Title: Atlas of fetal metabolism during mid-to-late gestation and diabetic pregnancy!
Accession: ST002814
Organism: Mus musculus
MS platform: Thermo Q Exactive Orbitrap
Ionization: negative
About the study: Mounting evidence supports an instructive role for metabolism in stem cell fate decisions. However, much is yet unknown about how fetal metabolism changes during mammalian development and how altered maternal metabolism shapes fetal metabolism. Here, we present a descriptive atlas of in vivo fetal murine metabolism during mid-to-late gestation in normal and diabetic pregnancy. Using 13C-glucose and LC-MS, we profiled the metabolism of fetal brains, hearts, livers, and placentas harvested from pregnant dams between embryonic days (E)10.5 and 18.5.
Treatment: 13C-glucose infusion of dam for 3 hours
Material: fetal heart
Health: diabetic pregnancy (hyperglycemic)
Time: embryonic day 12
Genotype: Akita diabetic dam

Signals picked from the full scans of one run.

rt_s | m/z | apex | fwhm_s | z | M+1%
586 | 276.9804 | 2.8e4 | 23 | - | -
586 | 407.0086 | 2.5e4 | 13 | - | -
586 | 408.0112 | 2.4e4 | 13 | - | -
586 | 565.9159 | 2.4e4 | 30 | - | -
586 | 104.0341 | 2.3e4 | 16 | - | -
586 | 561.9449 | 2.1e4 | 13 | - | -
586 | 369.9568 | 1.8e4 | 13 | - | -
589 | 176.0385 | 1.8e5 | 20 | - | -
589 | 425.0801 | 9.0e4 | 20 | - | -
589 | 319.0431 | 8.6e4 | 37 | - | -
589 | 317.0986 | 8.6e4 | 16 | - | -
589 | 372.0350 | 6.8e4 | 13 | - | -
589 | 549.9368 | 5.4e4 | 33 | - | -
589 | 415.0754 | 4.6e4 | 13 | - | -
589 | 273.0129 | 4.4e4 | 13 | - | -
589 | 138.0297 | 4.4e4 | 16 | - | -
589 | 182.0200 | 3.3e4 | 40 | - | -
589 | 284.9780 | 3.0e4 | 20 | - | -
589 | 135.0234 | 2.8e4 | 50 | - | -
589 | 178.0452 | 2.7e4 | 13 | - | -
589 | 365.0604 | 2.4e4 | 13 | - | -
589 | 135.0244 | 2.4e4 | 26 | - | -
592 | 198.9876 | 1.9e5 | 23 | - | -
592 | 132.0290 | 1.8e5 | 23 | - | -
592 | 467.0437 | 1.5e5 | 17 | - | -
592 | 742.0681 | 1.3e5 | 17 | 1 | 29
592 | 766.0175 | 9.3e4 | 17 | - | -
592 | 177.0420 | 8.7e4 | 20 | - | -
592 | 456.0213 | 6.9e4 | 16 | - | -
592 | 154.9975 | 5.9e4 | 23 | - | -
592 | 393.0072 | 3.5e4 | 14 | - | -
592 | 210.0037 | 3.0e4 | 17 | - | -
592 | 388.9652 | 2.4e4 | 30 | - | -
592 | 310.9879 | 2.2e4 | 30 | - | -
592 | 164.9852 | 2.1e4 | 20 | - | -
592 | 270.0286 | 1.6e4 | 30 | - | -
592 | 250.1445 | 1.5e4 | 353 | - | -
592 | 85.0030 | 1.5e4 | 46 | - | -
592 | 114.0184 | 1.4e4 | 38 | - | -
596 | 519.0513 | 2.8e5 | 14 | 1 | 35
596 | 184.9847 | 1.6e5 | 23 | - | -
596 | 363.0193 | 1.6e5 | 20 | - | -
596 | 378.9808 | 1.4e5 | 23 | 1 | 15
596 | 416.9658 | 1.3e5 | 20 | - | -
596 | 360.0091 | 1.1e5 | 20 | - | -
596 | 160.9610 | 9.7e4 | 20 | - | -
596 | 525.0713 | 9.0e4 | 14 | - | -
596 | 522.0610 | 8.5e4 | 14 | - | -
596 | 336.9996 | 8.0e4 | 20 | - | -
596 | 454.9758 | 7.9e4 | 20 | - | -
596 | 194.9051 | 6.8e4 | 41 | - | -
596 | 476.9581 | 5.0e4 | 23 | - | -
596 | 215.0555 | 4.5e4 | 23 | - | -
596 | 220.9826 | 4.2e4 | 20 | - | -
596 | 187.9947 | 3.9e4 | 20 | - | -
596 | 787.9983 | 3.8e4 | 14 | - | -
596 | 236.9479 | 2.9e4 | 17 | - | -
596 | 230.9963 | 2.8e4 | 20 | - | -
596 | 470.1096 | 2.7e4 | 20 | - | -
596 | 220.9702 | 2.5e4 | 17 | - | -
596 | 498.9394 | 2.4e4 | 20 | - | -
596 | 262.9628 | 2.1e4 | 17 | - | -
596 | 162.9677 | 2.1e4 | 13 | - | -
596 | 432.9869 | 1.9e4 | 17 | - | -
599 | 241.0592 | 2.5e5 | 30 | 1 | 7
599 | 563.1122 | 1.1e5 | 10 | - | -
599 | 201.1350 | 1.0e5 | 24 | - | -
599 | 313.0345 | 6.7e4 | 90 | - | -
599 | 281.0041 | 5.6e4 | 20 | - | -
599 | 155.0087 | 5.1e4 | 20 | - | -
599 | 94.9914 | 4.6e4 | 17 | - | -
599 | 302.1469 | 4.2e4 | 17 | - | -
599 | 151.0369 | 3.6e4 | 17 | - | -
599 | 385.0010 | 3.2e4 | 13 | - | -
599 | 182.9467 | 3.1e4 | 40 | - | -
599 | 400.9629 | 2.9e4 | 17 | - | -
599 | 182.9802 | 2.8e4 | 61 | - | -
599 | 181.0248 | 2.7e4 | 57 | - | -
599 | 212.9539 | 2.5e4 | 20 | - | -
599 | 381.9911 | 1.8e4 | 17 | - | -
599 | 125.0232 | 1.6e4 | 20 | - | -
599 | 206.0202 | 1.4e4 | 33 | - | -
599 | 251.0405 | 1.3e4 | 38 | - | -
602 | 285.0727 | 1.3e5 | 17 | - | -
602 | 274.1408 | 1.1e5 | 20 | - | -
602 | 349.0538 | 8.5e4 | 24 | - | -
602 | 225.0148 | 6.9e4 | 24 | - | -
602 | 154.9739 | 5.3e4 | 17 | - | -
602 | 325.0651 | 3.5e4 | 14 | - | -
602 | 461.0272 | 2.9e4 | 24 | - | -
602 | 208.0241 | 2.8e4 | 17 | - | -
602 | 339.0359 | 2.4e4 | 27 | - | -
602 | 179.0091 | 1.9e4 | 17 | - | -
602 | 223.0240 | 1.9e4 | 17 | - | -
602 | 212.0194 | 1.9e4 | 17 | - | -
605 | 326.9805 | 8.1e4 | 17 | - | -
605 | 149.0080 | 8.0e4 | 20 | - | -
605 | 118.9974 | 6.0e4 | 31 | - | -
605 | 136.0141 | 4.2e4 | 20 | - | -
605 | 234.9133 | 4.1e4 | 24 | - | -
605 | 281.0700 | 3.8e4 | 14 | - | -
605 | 165.0295 | 2.5e4 | 20 | - | -
605 | 224.0196 | 2.5e4 | 24 | - | -
605 | 311.0618 | 2.3e4 | 17 | - | -
605 | 138.9403 | 1.9e4 | 31 | - | -
605 | 200.9423 | 1.4e4 | 31 | - | -
605 | 259.9705 | 1.3e4 | 14 | - | -
605 | 358.8866 | 1.2e4 | 14 | - | -
605 | 160.9484 | 1.2e4 | 44 | - | -
605 | 246.0252 | 1.2e4 | 21 | - | -
609 | 118.9503 | 1.4e5 | 77 | - | -
609 | 252.9240 | 1.0e5 | 24 | - | -
609 | 402.0104 | 9.3e4 | 21 | - | -
609 | 387.0446 | 8.7e4 | 17 | - | -
609 | 136.9609 | 8.4e4 | 77 | - | -
609 | 152.9259 | 7.8e4 | 77 | - | -
609 | 192.9188 | 6.2e4 | 24 | - | -
609 | 136.9484 | 5.9e4 | 31 | - | -
609 | 238.9100 | 4.6e4 | 31 | - | -
609 | 286.0130 | 4.1e4 | 27 | - | -
609 | 176.9410 | 4.1e4 | 31 | - | -
609 | 330.9014 | 3.4e4 | 20 | - | -
609 | 260.8921 | 2.8e4 | 17 | - | -
609 | 211.9959 | 2.8e4 | 14 | - | -
609 | 258.8915 | 2.4e4 | 17 | - | -
609 | 312.8909 | 2.3e4 | 17 | - | -
609 | 144.0291 | 2.1e4 | 14 | - | -
609 | 140.0705 | 2.0e4 | 180 | - | -
609 | 245.0664 | 2.0e4 | 28 | - | -
609 | 166.9563 | 2.0e4 | 34 | - | -
609 | 204.9125 | 1.9e4 | 14 | - | -
609 | 348.9118 | 1.7e4 | 14 | - | -
609 | 260.1248 | 1.7e4 | 24 | - | -
609 | 214.9388 | 1.6e4 | 14 | - | -
609 | 263.0418 | 1.6e4 | 17 | - | -
609 | 167.9433 | 1.5e4 | 14 | - | -
609 | 356.8975 | 1.3e4 | 21 | - | -
609 | 254.9196 | 1.2e4 | 14 | - | -
612 | 271.0570 | 2.0e5 | 14 | - | -
612 | 172.9570 | 1.3e5 | 21 | - | -
612 | 182.0087 | 1.1e5 | 27 | - | -
612 | 158.9429 | 1.0e5 | 27 | - | -
612 | 288.0836 | 7.5e4 | 21 | - | -
612 | 168.9802 | 7.0e4 | 21 | - | -
612 | 184.9670 | 6.8e4 | 122 | - | -
612 | 224.9153 | 5.2e4 | 21 | - | -
612 | 206.0460 | 4.6e4 | 34 | - | -
612 | 140.9770 | 4.2e4 | 24 | - | -
612 | 196.9282 | 4.2e4 | 27 | - | -
612 | 217.0712 | 3.9e4 | 21 | - | -
612 | 188.9386 | 3.4e4 | 21 | - | -
612 | 222.9145 | 2.9e4 | 21 | - | -
612 | 174.9170 | 2.9e4 | 17 | - | -
612 | 254.8753 | 2.7e4 | 17 | - | -
612 | 134.9243 | 2.3e4 | 70 | - | -
612 | 206.9491 | 1.7e4 | 14 | - | -
612 | 184.0605 | 1.7e4 | 57 | - | -
612 | 222.9992 | 1.7e4 | 21 | - | -
612 | 276.9316 | 1.5e4 | 14 | - | -
612 | 294.9052 | 1.4e4 | 14 | - | -
612 | 172.0243 | 1.3e4 | 18 | - | -
612 | 249.0150 | 1.3e4 | 17 | - | -
616 | 535.0836 | 1.9e5 | 17 | 2 | 36
616 | 307.1509 | 7.4e4 | 31 | - | -
616 | 139.0389 | 3.8e4 | 14 | - | -
616 | 154.0134 | 2.6e4 | 14 | - | -
616 | 356.3870 | 2.0e4 | 14 | - | -
616 | 259.0130 | 1.9e4 | 14 | - | -
616 | 247.0821 | 1.8e4 | 24 | - | -
616 | 206.0314 | 1.3e4 | 14 | - | -
619 | 262.9531 | 1.8e5 | 21 | - | -
619 | 236.0231 | 1.6e5 | 17 | - | -
619 | 313.0038 | 5.6e4 | 31 | - | -
619 | 340.9302 | 4.2e4 | 21 | - | -
619 | 677.0905 | 2.3e4 | 13 | - | -
619 | 390.9809 | 2.2e4 | 24 | - | -
619 | 158.0812 | 1.2e4 | 319 | - | -
619 | 233.0300 | 1.1e4 | 68 | - | -
623 | 156.0039 | 2.0e5 | 21 | - | -
623 | 165.0394 | 1.3e5 | 24 | - | -
623 | 182.9551 | 1.0e5 | 236 | - | -
623 | 655.1097 | 1.0e5 | 17 | - | -
623 | 182.9881 | 9.3e4 | 17 | - | -
623 | 353.0040 | 6.0e4 | 13 | - | -
623 | 822.2314 | 5.7e4 | 17 | - | -
623 | 112.0140 | 5.3e4 | 21 | - | -
623 | 753.0823 | 5.1e4 | 20 | 1 | 25
623 | 747.0676 | 4.5e4 | 24 | - | -
623 | 569.5513 | 3.6e4 | 17 | - | -
623 | 254.9814 | 3.6e4 | 21 | - | -
623 | 184.9519 | 3.4e4 | 130 | - | -
623 | 671.0773 | 3.0e4 | 17 | - | -
623 | 318.0937 | 2.0e4 | 13 | - | -
623 | 261.1494 | 2.0e4 | 424 | - | -
623 | 85.0030 | 1.2e4 | 249 | - | -
623 | 77.0132 | 1.1e4 | 72 | - | -
626 | 731.0998 | 2.2e5 | 24 | 1 | 30
626 | 588.0742 | 2.0e5 | 20 | 1 | 23
626 | 610.1123 | 1.8e5 | 17 | - | -
626 | 110.9687 | 1.6e5 | 17 | - | -
626 | 306.0666 | 1.3e5 | 17 | 2 | 23
626 | 649.0944 | 1.2e5 | 17 | 1 | 35
626 | 209.9752 | 1.1e5 | 17 | - | -
626 | 667.0640 | 8.9e4 | 20 | 1 | 46
626 | 201.0397 | 8.0e4 | 20 | - | -
626 | 320.0619 | 7.0e4 | 20 | - | -
626 | 208.9461 | 6.6e4 | 20 | - | -
626 | 228.9206 | 5.7e4 | 24 | - | -
626 | 304.5528 | 5.3e4 | 13 | - | -
626 | 132.9938 | 5.2e4 | 17 | - | -
626 | 144.9444 | 4.5e4 | 17 | - | -
626 | 682.1102 | 3.8e4 | 14 | 2 | 77
626 | 300.0757 | 3.6e4 | 17 | - | -
626 | 977.1971 | 3.6e4 | 14 | - | -
626 | 739.0843 | 3.3e4 | 14 | - | -
626 | 293.5338 | 2.6e4 | 17 | - | -
626 | 198.0147 | 2.5e4 | 28 | - | -
626 | 679.1054 | 2.1e4 | 14 | - | -
626 | 154.0246 | 2.0e4 | 17 | - | -
626 | 213.0148 | 2.0e4 | 27 | - | -
626 | 465.9813 | 1.8e4 | 13 | - | -
626 | 230.9283 | 1.7e4 | 17 | - | -
626 | 118.9029 | 1.2e4 | 329 | - | -
626 | 91.0298 | 1.2e4 | 147 | - | -
629 | 166.9741 | 2.6e5 | 20 | 1 | 9
629 | 186.9640 | 2.3e5 | 20 | - | -
629 | 270.9389 | 1.3e5 | 17 | - | -
629 | 287.9531 | 1.0e5 | 17 | - | -
629 | 366.9264 | 9.7e4 | 17 | - | -
629 | 88.9957 | 9.4e4 | 20 | - | -
629 | 182.9342 | 8.4e4 | 41 | - | -
629 | 220.9390 | 6.0e4 | 13 | - | -
629 | 246.0615 | 6.0e4 | 16 | - | -
629 | 169.9842 | 5.7e4 | 16 | - | -
629 | 150.9612 | 4.7e4 | 20 | - | -
629 | 88.9895 | 4.7e4 | 20 | - | -
629 | 348.9158 | 4.0e4 | 20 | - | -
629 | 128.9667 | 3.9e4 | 20 | - | -
629 | 289.9488 | 3.8e4 | 20 | - | -
629 | 203.0552 | 3.8e4 | 24 | - | -
629 | 281.0512 | 3.8e4 | 17 | - | -
629 | 554.1221 | 3.8e4 | 13 | - | -
629 | 269.9425 | 3.3e4 | 17 | - | -
629 | 671.1183 | 3.3e4 | 14 | - | -
629 | 88.9641 | 3.1e4 | 16 | - | -
629 | 290.9464 | 3.0e4 | 17 | - | -
629 | 720.1056 | 2.8e4 | 20 | - | -
629 | 184.9373 | 2.4e4 | 30 | - | -
629 | 769.0898 | 2.3e4 | 16 | - | -
629 | 233.0662 | 2.2e4 | 20 | - | -
629 | 231.0505 | 2.0e4 | 64 | - | -
629 | 230.9857 | 1.9e4 | 356 | - | -
629 | 314.9459 | 1.7e4 | 13 | - | -
629 | 412.9862 | 1.4e4 | 44 | - | -
629 | 120.0654 | 1.3e4 | 332 | - | -
633 | 208.9368 | 1.7e5 | 20 | - | -
633 | 182.9910 | 9.7e4 | 61 | - | -
633 | 261.0726 | 8.5e4 | 17 | - | -
633 | 99.0071 | 5.0e4 | 20 | - | -
633 | 170.9924 | 4.9e4 | 17 | - | -
633 | 773.1967 | 3.9e4 | 17 | - | -
633 | 184.9883 | 3.4e4 | 67 | - | -
633 | 88.9786 | 3.1e4 | 13 | - | -
633 | 138.9867 | 2.5e4 | 27 | - | -
633 | 204.9981 | 2.3e4 | 23 | - | -
633 | 198.0037 | 2.3e4 | 30 | - | -
633 | 184.9686 | 1.9e4 | 30 | - | -
633 | 78.7919 | 1.9e4 | 20 | - | -
633 | 180.9805 | 1.8e4 | 30 | - | -
633 | 230.0049 | 1.4e4 | 17 | - | -
633 | 228.2044 | 1.4e4 | 336 | - | -
636 | 264.9423 | 1.7e5 | 13 | - | -
636 | 298.9535 | 4.1e4 | 13 | - | -
636 | 247.0568 | 4.0e4 | 20 | - | -
636 | 88.9902 | 2.5e4 | 16 | - | -
636 | 186.9546 | 2.1e4 | 13 | - | -
639 | 196.9306 | 2.2e5 | 13 | - | -
639 | 195.9261 | 2.0e5 | 13 | - | -
639 | 314.8764 | 2.0e5 | 13 | - | -
639 | 336.8582 | 1.8e5 | 13 | - | -
639 | 308.0477 | 1.4e5 | 27 | - | -
639 | 232.8829 | 1.2e5 | 20 | - | -
639 | 218.9044 | 1.1e5 | 16 | - | -
639 | 152.9164 | 9.9e4 | 27 | - | -
639 | 96.9491 | 9.3e4 | 16 | - | -
639 | 330.8414 | 7.8e4 | 13 | - | -
639 | 97.9582 | 7.6e4 | 16 | - | -
639 | 254.9035 | 7.2e4 | 20 | - | -
639 | 406.0141 | 6.4e4 | 16 | - | -
639 | 232.8740 | 5.8e4 | 16 | - | -
639 | 96.9619 | 5.7e4 | 13 | - | -
639 | 96.9837 | 5.3e4 | 16 | - | -
639 | 272.9141 | 5.3e4 | 20 | - | -
639 | 96.9330 | 5.2e4 | 13 | - | -
639 | 330.8508 | 4.3e4 | 16 | - | -
639 | 79.9557 | 4.2e4 | 23 | - | -
639 | 352.8325 | 3.9e4 | 13 | - | -
639 | 218.9436 | 3.6e4 | 16 | - | -
639 | 296.9213 | 3.4e4 | 20 | - | -
639 | 306.9975 | 3.4e4 | 16 | - | -
639 | 374.8987 | 2.9e4 | 20 | - | -
639 | 218.9129 | 2.7e4 | 20 | - | -
639 | 198.9181 | 2.6e4 | 13 | - | -
639 | 603.9552 | 2.3e4 | 13 | - | -
639 | 96.9457 | 1.9e4 | 16 | - | -
639 | 273.0017 | 1.7e4 | 13 | - | -
639 | 128.0705 | 1.7e4 | 40 | - | -
639 | 310.0434 | 1.6e4 | 20 | - | -
643 | 96.9479 | 9.3e4 | 13 | - | -
643 | 238.8912 | 8.3e4 | 20 | - | -
643 | 131.0337 | 7.8e4 | 23 | - | -
643 | 96.9553 | 6.6e4 | 16 | - | -
643 | 136.9388 | 6.0e4 | 27 | - | -
643 | 288.9869 | 5.8e4 | 20 | - | -
643 | 336.8679 | 5.3e4 | 20 | - | -
643 | 134.9148 | 4.6e4 | 27 | - | -
643 | 254.8562 | 3.7e4 | 13 | - | -
643 | 136.9514 | 3.7e4 | 20 | - | -
643 | 238.8784 | 2.9e4 | 13 | - | -
643 | 158.1257 | 2.4e4 | 495 | - | -
643 | 137.9394 | 2.4e4 | 386 | - | -
643 | 602.9112 | 2.3e4 | 17 | - | -
643 | 96.9544 | 2.3e4 | 16 | - | -
643 | 358.8395 | 2.0e4 | 13 | - | -
643 | 180.9418 | 2.0e4 | 23 | - | -
643 | 120.9366 | 1.9e4 | 23 | - | -
643 | 286.0034 | 1.7e4 | 16 | - | -
643 | 275.0171 | 1.6e4 | 13 | - | -
643 | 96.9533 | 1.6e4 | 13 | - | -
643 | 352.8417 | 1.5e4 | 16 | - | -
643 | 96.9645 | 1.4e4 | 13 | - | -
643 | 226.9533 | 1.2e4 | 305 | - | -
646 | 270.9252 | 2.8e5 | 20 | - | -
646 | 504.9288 | 1.5e5 | 27 | 1 | 30
646 | 216.9181 | 1.4e5 | 27 | - | -
646 | 442.0165 | 1.2e5 | 23 | 1 | 16
646 | 130.0215 | 1.2e5 | 20 | - | -
646 | 252.9144 | 1.1e5 | 20 | - | -
646 | 158.9334 | 1.1e5 | 23 | - | -
646 | 182.9564 | 1.0e5 | 133 | - | -
646 | 251.9614 | 9.6e4 | 23 | 2 | 24
646 | 85.0282 | 7.4e4 | 23 | - | -
646 | 176.0185 | 5.8e4 | 17 | - | -
646 | 192.9092 | 4.6e4 | 27 | - | -
646 | 131.0248 | 4.5e4 | 17 | - | -
646 | 176.9316 | 3.8e4 | 23 | - | -
646 | 402.9943 | 3.6e4 | 23 | - | -
646 | 254.8655 | 3.2e4 | 23 | - | -
646 | 158.0084 | 3.0e4 | 23 | - | -
646 | 352.9580 | 3.0e4 | 13 | - | -
646 | 260.8730 | 2.9e4 | 20 | - | -
646 | 330.0295 | 2.8e4 | 23 | - | -
646 | 314.8956 | 2.6e4 | 27 | - | -
646 | 112.0109 | 2.6e4 | 17 | - | -
646 | 86.0234 | 2.5e4 | 47 | - | -
646 | 487.9771 | 2.4e4 | 17 | - | -
646 | 174.9075 | 2.3e4 | 23 | - | -
646 | 330.8918 | 2.2e4 | 16 | - | -
646 | 175.9362 | 2.2e4 | 20 | - | -
646 | 429.2346 | 1.7e4 | 17 | - | -
646 | 312.8934 | 1.7e4 | 20 | - | -
646 | 358.8499 | 1.7e4 | 13 | - | -
646 | 367.2344 | 1.5e4 | 17 | - | -
646 | 294.8959 | 1.3e4 | 20 | - | -
646 | 242.9039 | 1.2e4 | 17 | - | -
649 | 111.0075 | 1.0e5 | 20 | - | -
649 | 187.0238 | 8.5e4 | 17 | - | -
649 | 348.9022 | 7.2e4 | 17 | - | -
649 | 254.9908 | 5.6e4 | 17 | - | -
649 | 238.9004 | 5.3e4 | 23 | - | -
649 | 224.9059 | 3.4e4 | 23 | - | -
649 | 111.0187 | 3.1e4 | 80 | - | -
649 | 271.9247 | 3.1e4 | 17 | - | -
649 | 217.0349 | 3.1e4 | 38 | - | -
649 | 272.9217 | 2.7e4 | 17 | - | -
649 | 526.9096 | 2.5e4 | 20 | - | -
649 | 372.9702 | 2.2e4 | 13 | - | -
649 | 520.9063 | 2.2e4 | 20 | - | -
649 | 294.9931 | 2.2e4 | 17 | - | -
649 | 260.8828 | 1.8e4 | 13 | - | -
649 | 153.9804 | 1.7e4 | 13 | - | -
649 | 336.8777 | 1.6e4 | 17 | - | -
649 | 254.8750 | 1.5e4 | 70 | - | -
649 | 125.0232 | 1.5e4 | 24 | - | -
649 | 258.8817 | 1.3e4 | 13 | - | -
649 | 307.9854 | 1.2e4 | 13 | - | -
649 | 339.1994 | 1.1e4 | 282 | - | -
653 | 209.0085 | 2.5e5 | 17 | - | -
653 | 189.0396 | 1.3e5 | 17 | - | -
653 | 194.0290 | 6.5e4 | 20 | 1 | 24
653 | 417.2351 | 3.5e4 | 27 | - | -
653 | 237.0248 | 2.9e4 | 13 | - | -
653 | 184.9348 | 2.6e4 | 51 | - | -
653 | 224.0195 | 2.1e4 | 24 | - | -
656 | 174.9460 | 1.3e5 | 70 | - | -
656 | 354.0610 | 5.9e4 | 17 | - | -
656 | 262.0567 | 5.9e4 | 14 | - | -
656 | 155.0086 | 5.3e4 | 17 | - | -
656 | 219.0505 | 4.9e4 | 17 | - | -
656 | 607.0789 | 3.0e4 | 14 | - | -
